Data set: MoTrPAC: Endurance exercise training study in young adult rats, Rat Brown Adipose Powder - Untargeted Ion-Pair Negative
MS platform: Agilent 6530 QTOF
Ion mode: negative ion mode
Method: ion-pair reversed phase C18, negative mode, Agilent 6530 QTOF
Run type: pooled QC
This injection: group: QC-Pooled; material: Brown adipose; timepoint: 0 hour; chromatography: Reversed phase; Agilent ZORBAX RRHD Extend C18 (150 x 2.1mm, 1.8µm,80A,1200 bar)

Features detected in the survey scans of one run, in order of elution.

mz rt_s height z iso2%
358.964 12 2.4e3 - -
478.970 18 2.1e3 - -
452.916 22 3.0e3 - -
442.968 25 2.1e3 - -
258.992 28 2.5e3 - -
638.972 28 2.5e3 - -
552.889 29 3.0e3 - -
545.008 29 2.8e3 - -
656.950 29 2.0e3 - -
410.938 30 2.6e3 - -
210.924 32 2.9e3 - -
517.956 32 2.1e3 - -
966.001 34 9.2e3 - -
119.036 34 2.1e3 - -
658.939 40 3.1e3 - -
370.917 41 2.2e3 - -
522.970 44 3.5e3 - -
450.924 44 2.2e3 - -
562.984 45 2.2e3 - -
638.971 47 3.0e3 - -
368.918 47 2.6e3 - -
594.928 48 2.2e3 - -
554.881 51 2.0e3 - -
492.947 52 2.9e3 - -
99.926 56 2.3e3 - -
545.009 56 2.1e3 - -
552.885 57 2.9e3 - -
674.944 57 2.1e3 - -
130.945 58 3.3e3 - -
656.946 58 2.2e3 - -
520.973 60 8.7e3 - -
640.955 60 8.2e3 - -
1048.949 61 7.0e3 - -
1194.968 61 5.2e3 - -
676.963 64 8.1e3 - -
1036.937 64 6.9e3 - -
1132.932 64 5.3e3 - -
1130.964 64 3.9e3 - -
1050.925 65 5.2e3 - -
683.984 66 7.8e3 - -
1016.928 66 5.0e3 - -
1000.959 66 4.9e3 - -
1131.954 66 4.7e3 - -
767.066 66 4.3e3 - -
1109.980 66 3.6e3 - -
603.055 66 3.0e3 - -
893.034 67 9.6e3 - -
798.932 67 9.1e3 - -
811.028 67 6.6e3 - -
991.015 67 6.6e3 - -
1089.951 67 6.3e3 - -
1158.909 67 6.2e3 - -
1180.950 67 6.2e3 1 -
1196.924 67 6.2e3 - -
962.942 67 6.1e3 - -
909.010 67 5.0e3 - -
1088.995 67 4.2e3 - -
1099.944 67 3.7e3 - -
600.094 67 3.7e3 - -
865.046 67 3.6e3 - -
633.926 67 3.5e3 - -
721.011 67 3.3e3 - -
631.048 67 3.2e3 - -
1139.046 68 7.1e3 - -
879.057 68 6.3e3 - -
961.063 68 5.3e3 - -
1059.043 68 5.1e3 - -
699.072 68 5.1e3 - -
705.039 68 5.0e3 - -
863.082 68 5.0e3 - -
803.018 68 4.6e3 - -
587.080 68 3.6e3 - -
797.056 69 7.2e3 - -
322.130 69 6.6e3 - -
470.045 69 6.5e3 - -
1025.088 69 5.7e3 - -
1163.962 69 3.3e3 - -
587.000 69 3.1e3 - -
116.929 72 5.7e3 - -
150.079 74 9.5e3 - -
573.224 74 8.8e3 - -
345.144 74 6.1e3 - -
375.154 74 5.7e3 - -
127.052 74 4.1e3 - -
268.105 74 2.4e3 - -
750.201 75 6.5e3 - -
875.216 75 5.1e3 - -
271.004 75 4.0e3 - -
286.979 75 3.1e3 - -
846.194 76 7.4e3 - -
721.179 76 6.4e3 - -
339.063 76 4.4e3 - -
591.091 76 3.9e3 - -
521.033 76 3.0e3 - -
459.141 76 2.4e3 - -
361.092 76 2.2e3 - -
81.955 76 2.0e3 - -
616.131 77 9.1e3 - -
741.145 77 8.0e3 - -
873.228 77 4.3e3 - -
